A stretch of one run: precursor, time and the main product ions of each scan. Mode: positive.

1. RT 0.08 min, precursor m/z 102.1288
60.046 999
60.082 129
102.127 548

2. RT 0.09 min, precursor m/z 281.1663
123.033 46
149.023 625
150.027 879
151.028 999
205.089 66
206.091 57
207.090 226
281.165 329

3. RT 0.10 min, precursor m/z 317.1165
98.975 49
128.950 24
216.947 19
256.961 610
257.251 26
264.233 52
274.968 27
300.253 31
317.115 999

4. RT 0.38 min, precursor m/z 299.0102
135.002 999
187.000 75
217.004 72
217.081 83
217.104 47
299.007 641

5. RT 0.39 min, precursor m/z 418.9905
104.993 297
172.979 153
186.995 705
254.982 724
255.063 41
268.997 999
336.989 59
337.062 47
351.005 43
418.989 699

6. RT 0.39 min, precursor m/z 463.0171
135.003 594
186.994 46
217.005 63
217.083 68
269.002 59
299.009 999
381.084 60
463.015 476

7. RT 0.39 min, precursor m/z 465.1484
104.993 61
186.995 171
301.141 999
465.150 169

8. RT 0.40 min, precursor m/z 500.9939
104.993 102
172.980 71
186.994 455
254.984 361
268.998 762
336.987 64
351.001 85
380.935 24
418.991 419
433.003 181
500.992 999

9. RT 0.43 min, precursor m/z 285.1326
120.968 50
120.985 24
120.996 26
135.002 150
164.914 29
186.997 28
197.128 17
202.968 178
203.030 25
203.071 98
215.051 13
217.007 31
224.989 18
225.049 39
225.115 31
267.168 22
268.148 27
285.132 999

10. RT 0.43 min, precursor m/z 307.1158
105.025 14
114.063 14
121.024 11
144.926 16
186.994 21
193.999 14
220.192 35
225.062 15
225.085 15
225.108 154
247.000 16
247.007 16
247.098 34
247.129 16
262.977 16
263.015 41
272.154 16
307.116 999

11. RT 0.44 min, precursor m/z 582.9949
104.993 112
128.955 93
186.995 354
254.986 283
268.997 999
292.998 70
337.046 50
396.983 244
418.988 860
433.005 567
478.954 536
500.978 518
500.999 427
501.027 61
522.935 561

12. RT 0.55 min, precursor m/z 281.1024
93.036 60
119.052 85
121.027 80
123.032 42
135.081 56
149.024 596
150.026 945
151.028 999
206.088 45
207.088 166
281.104 135

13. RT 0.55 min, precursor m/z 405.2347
93.071 31
105.071 274
106.074 158
121.065 198
122.069 115
129.055 38
147.065 54
267.123 75
268.126 129
370.176 43
387.182 36
388.183 999

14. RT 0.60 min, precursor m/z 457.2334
71.062 400
119.084 26
396.910 12
397.121 15
412.168 15
412.189 37
413.005 12
440.207 73
457.232 999

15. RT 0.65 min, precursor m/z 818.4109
119.087 89
281.137 46
387.179 258
404.211 163
415.210 999
432.238 539
818.405 441

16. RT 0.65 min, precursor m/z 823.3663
409.162 239
437.193 999
823.369 459

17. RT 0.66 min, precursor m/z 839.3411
425.137 242
453.166 999
839.338 289

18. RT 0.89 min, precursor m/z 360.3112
77.038 31
105.033 184
163.073 999
191.175 83
214.955 121
240.983 60
256.952 44
301.137 362
302.143 100
325.207 40
343.150 331
360.311 789

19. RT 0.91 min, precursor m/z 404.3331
105.069 249
121.065 163
129.053 39
147.066 71
267.123 116
281.103 48
387.180 999
404.332 334

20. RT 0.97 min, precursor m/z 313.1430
91.055 671
149.023 999
205.084 378
295.232 44
313.140 564

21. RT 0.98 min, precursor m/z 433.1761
105.068 190
106.076 150
107.084 55
119.086 830
120.090 218
135.077 123
370.850 204
388.188 731
398.307 159
414.884 378
414.920 108
416.223 999
433.170 460

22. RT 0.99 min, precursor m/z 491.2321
59.064 213
431.000 38
491.227 999

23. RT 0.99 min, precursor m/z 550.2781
105.069 87
111.043 13
119.050 23
119.063 10
129.053 22
221.082 58
265.096 32
265.118 31
279.155 15
385.147 41
385.167 137
399.138 20
399.185 24
488.837 20
505.213 184
505.233 146
505.933 27
550.279 999

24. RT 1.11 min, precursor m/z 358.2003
149.024 42
152.063 36
229.040 47
256.965 771
274.973 32
297.994 34
313.141 71
341.093 999
358.201 284

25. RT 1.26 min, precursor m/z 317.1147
59.064 18
88.111 18
98.973 29
154.928 25
196.959 16
214.952 20
256.258 64
256.965 511
256.991 31
257.269 18
257.917 18
274.975 19
317.116 999

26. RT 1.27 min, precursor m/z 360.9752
88.021 37
88.032 16
105.029 14
116.054 111
117.057 28
163.082 42
164.076 46
211.962 20
213.961 15
240.983 106
240.997 54
256.942 56
256.997 38
259.936 18
275.033 19
301.141 195
302.147 46
360.976 999

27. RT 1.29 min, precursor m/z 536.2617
105.071 114
223.068 116
279.112 52
279.127 45
281.051 463
326.962 97
399.154 71
415.041 145
415.973 127
431.897 92
457.868 76
458.822 57
503.093 80
503.111 225
519.132 122
519.233 999
519.263 41
519.318 142

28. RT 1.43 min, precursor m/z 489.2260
105.070 238
119.047 37
121.066 21
157.105 18
209.132 21
211.063 28
249.110 86
263.083 31
325.065 17
362.960 73
363.010 18
369.173 87
383.142 153
416.929 20
426.978 20
429.256 20
472.279 31
489.228 999

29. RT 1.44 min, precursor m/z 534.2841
88.110 18
105.071 95
119.049 19
129.050 17
163.078 21
229.089 31
239.126 18
249.111 116
265.109 19
293.098 25
369.165 171
383.159 17
414.956 18
489.228 443
489.266 30
517.335 40
534.289 999

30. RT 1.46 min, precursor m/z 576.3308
88.113 223
133.082 9
149.021 37
150.028 14
205.083 16
206.088 8
207.082 13
279.154 49
280.171 66
281.170 19
413.281 11
462.985 10
479.385 48
479.400 17
489.203 10
496.424 120
523.070 7
576.332 999

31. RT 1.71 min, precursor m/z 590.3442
88.113 189
133.085 7
291.228 14
510.440 21
529.930 7
573.383 6
573.401 32
573.425 16
590.349 999

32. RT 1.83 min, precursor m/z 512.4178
89.060 31
125.000 33
133.085 52
184.073 999
185.076 457
186.077 338
327.200 254
327.289 72
494.351 134
495.389 122

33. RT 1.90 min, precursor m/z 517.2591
105.068 35
119.050 40
119.085 191
133.066 25
223.143 32
239.090 29
263.114 26
301.141 23
374.953 56
383.176 26
397.144 38
397.210 48
410.896 21
412.879 22
454.872 28
456.929 54
458.291 51
517.259 999

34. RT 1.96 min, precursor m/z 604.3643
59.065 12
88.077 13
88.112 218
331.137 8
441.321 47
441.342 14
507.456 10
517.249 15
517.265 15
532.322 21
532.347 13
544.339 21
563.278 32
604.363 999

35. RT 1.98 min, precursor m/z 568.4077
184.073 116
492.344 67
510.355 999
568.408 150

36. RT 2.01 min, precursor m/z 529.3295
104.107 68
162.946 21
184.071 15
240.100 28
309.216 17
327.291 37
357.191 17
433.210 15
445.200 43
489.228 19
490.799 23
492.285 22
492.345 106
493.346 13
499.781 14
499.802 46
527.646 17
529.326 999

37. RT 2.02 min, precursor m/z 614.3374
104.108 34
451.219 277
473.263 327
532.336 999
554.320 141
614.335 917

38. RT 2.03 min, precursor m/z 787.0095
473.262 182
532.335 999
533.344 31
787.010 288

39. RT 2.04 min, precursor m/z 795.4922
104.109 142
473.264 229
489.248 143
510.343 32
532.337 646
533.330 265
533.357 108
533.368 33
548.293 345
548.317 599
549.289 36
549.316 202
549.330 34
701.262 133
701.316 215
735.218 78
735.288 214
795.493 999

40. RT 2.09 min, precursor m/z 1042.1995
473.262 281
474.267 44
532.336 999
533.338 362
1042.184 875

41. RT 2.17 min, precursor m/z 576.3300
119.087 127
133.066 31
149.022 24
150.031 17
205.089 22
206.090 26
263.128 83
279.159 43
280.160 60
281.163 36
397.197 66
411.181 45
531.272 472
576.330 999

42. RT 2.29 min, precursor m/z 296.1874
121.029 30
149.024 999
205.086 193
279.159 220

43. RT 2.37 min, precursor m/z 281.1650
121.027 43
122.032 38
149.023 521
150.026 857
151.029 999
205.087 59
206.090 76
207.092 196
281.165 318

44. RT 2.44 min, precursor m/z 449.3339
59.064 352
171.152 63
238.951 42
282.935 20
284.910 26
322.960 14
346.318 22
405.009 24
449.339 999

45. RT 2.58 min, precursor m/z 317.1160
59.066 20
88.115 23
98.977 31
154.931 22
168.947 12
196.949 12
196.976 25
197.048 9
214.955 34
215.960 26
256.881 21
256.962 247
257.260 14
282.248 13
298.967 12
299.209 21
300.159 28
317.115 999

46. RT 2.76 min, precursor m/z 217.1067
54.992 10
97.989 17
98.975 271
111.044 19
115.955 13
116.949 19
116.976 22
155.072 44
157.011 22
157.022 50
158.010 186
173.080 49
175.982 63
180.973 17
199.055 26
199.138 10
200.075 20
217.104 999

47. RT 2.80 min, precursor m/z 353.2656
59.064 26
74.098 207
75.057 8
75.102 68
128.953 25
149.131 18
202.923 55
232.922 98
290.965 8
292.869 33
295.191 25
311.182 17
334.920 18
334.956 18
353.263 999

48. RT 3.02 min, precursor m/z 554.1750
207.033 72
223.063 224
266.999 143
281.051 175
297.085 55
355.069 640
371.102 999
519.140 52
537.150 96
554.177 321

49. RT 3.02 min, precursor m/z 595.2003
59.063 189
317.113 100
317.209 9
532.910 13
532.953 17
535.119 17
535.171 7
595.202 999

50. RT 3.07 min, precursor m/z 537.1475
223.063 194
267.001 299
281.049 267
282.055 248
355.068 633
371.100 999
372.958 228
396.854 235
412.887 120
414.855 264
432.887 172
432.907 196
474.922 231
476.860 180
477.015 232
477.104 206
492.906 327
504.095 146

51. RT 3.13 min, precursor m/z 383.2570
301.140 999
309.211 60
383.254 566

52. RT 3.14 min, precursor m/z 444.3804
59.063 164
88.116 34
309.208 367
310.213 999
384.251 188
399.252 41
427.378 101
444.381 648

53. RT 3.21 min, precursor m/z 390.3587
189.078 73
271.940 88
316.239 221
348.992 133
355.060 34
355.197 67
390.354 999

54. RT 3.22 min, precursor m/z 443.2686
301.139 32
309.210 941
383.248 131
443.267 999

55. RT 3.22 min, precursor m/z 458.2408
114.096 24
143.962 22
145.977 16
153.018 22
157.980 37
163.992 12
169.974 30
205.994 182
315.191 16
324.182 272
324.193 101
324.223 16
327.292 183
398.208 139
423.322 19
440.228 238
441.311 71
458.245 999

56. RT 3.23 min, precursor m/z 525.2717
213.000 53
367.283 37
391.213 217
405.230 40
465.248 999
525.266 312

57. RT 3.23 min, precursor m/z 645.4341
301.141 999
367.280 132
645.434 274

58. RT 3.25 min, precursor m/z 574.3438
149.022 346
205.085 290
279.158 999
296.184 55
574.350 59

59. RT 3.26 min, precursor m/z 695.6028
351.308 999
580.538 499
695.601 428

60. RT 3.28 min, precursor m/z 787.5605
309.210 113
383.249 45
401.257 35
443.267 553
635.476 44
635.503 18
653.496 62
727.539 303
787.554 999

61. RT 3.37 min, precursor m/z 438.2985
113.000 102
149.024 46
150.028 44
169.026 651
261.043 75
262.042 59
377.122 40
378.129 413
393.296 141
397.287 170
421.271 999
421.354 69
438.297 322

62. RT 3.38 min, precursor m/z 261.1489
98.976 999
99.977 66
99.982 448
139.999 177
141.004 414
158.997 168
160.041 210
200.035 47
200.068 94
201.064 47
222.908 174
223.145 50
227.185 200

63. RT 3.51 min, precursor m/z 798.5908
149.023 154
167.034 55
261.146 31
279.161 81
391.284 999
408.315 53
798.590 181

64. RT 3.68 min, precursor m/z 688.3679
105.069 74
149.023 46
271.136 41
279.163 74
285.169 57
391.187 41
392.292 95
393.293 66
395.211 57
403.209 52
411.207 42
431.229 370
483.195 48
511.247 85
549.277 149
551.281 605
671.338 813
688.367 999

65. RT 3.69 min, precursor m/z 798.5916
149.023 141
167.034 39
261.152 37
279.160 61
391.283 999
408.313 45
798.587 161

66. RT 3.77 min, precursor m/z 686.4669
149.022 306
167.033 69
205.085 93
261.147 37
279.159 342
391.284 999
408.312 40
686.465 95

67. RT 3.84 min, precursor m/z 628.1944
207.031 60
223.063 249
241.078 43
266.998 156
281.049 201
297.081 71
341.018 174
355.070 816
371.100 999
429.088 145
445.121 279
593.156 86
611.162 60
628.192 974

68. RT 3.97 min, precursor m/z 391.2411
71.087 34
149.023 999
167.034 149
279.159 94

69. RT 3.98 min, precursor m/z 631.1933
223.062 62
225.062 80
268.000 72
268.999 64
341.015 57
355.075 117
356.070 219
357.069 235
358.067 272
371.102 119
372.103 296
373.101 289
374.099 369
432.091 115
448.124 130
596.155 113
614.173 61
631.192 999

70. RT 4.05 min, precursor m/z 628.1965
149.046 51
207.032 50
207.044 35
223.063 235
241.076 34
266.999 193
281.052 181
297.088 98
341.018 109
355.071 846
371.101 961
429.086 170
445.120 309
461.954 33
567.899 31
593.144 77
611.181 46
628.194 999

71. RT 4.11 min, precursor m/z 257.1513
89.035 108
98.977 70
102.092 47
131.081 237
164.079 79
173.128 999
215.139 169
239.144 33
240.136 121
257.148 234

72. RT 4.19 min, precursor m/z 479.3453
88.113 999
89.116 225

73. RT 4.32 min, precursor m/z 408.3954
71.087 31
113.133 35
149.023 999
167.034 157
261.149 42
279.159 117
391.283 780

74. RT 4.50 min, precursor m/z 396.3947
59.062 882
118.122 52
295.197 49
338.350 33
350.340 36
351.347 104
396.393 999

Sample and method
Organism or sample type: Mus musculus
Material: lipid standards
Strain: C57BL/6
Run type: standard
Data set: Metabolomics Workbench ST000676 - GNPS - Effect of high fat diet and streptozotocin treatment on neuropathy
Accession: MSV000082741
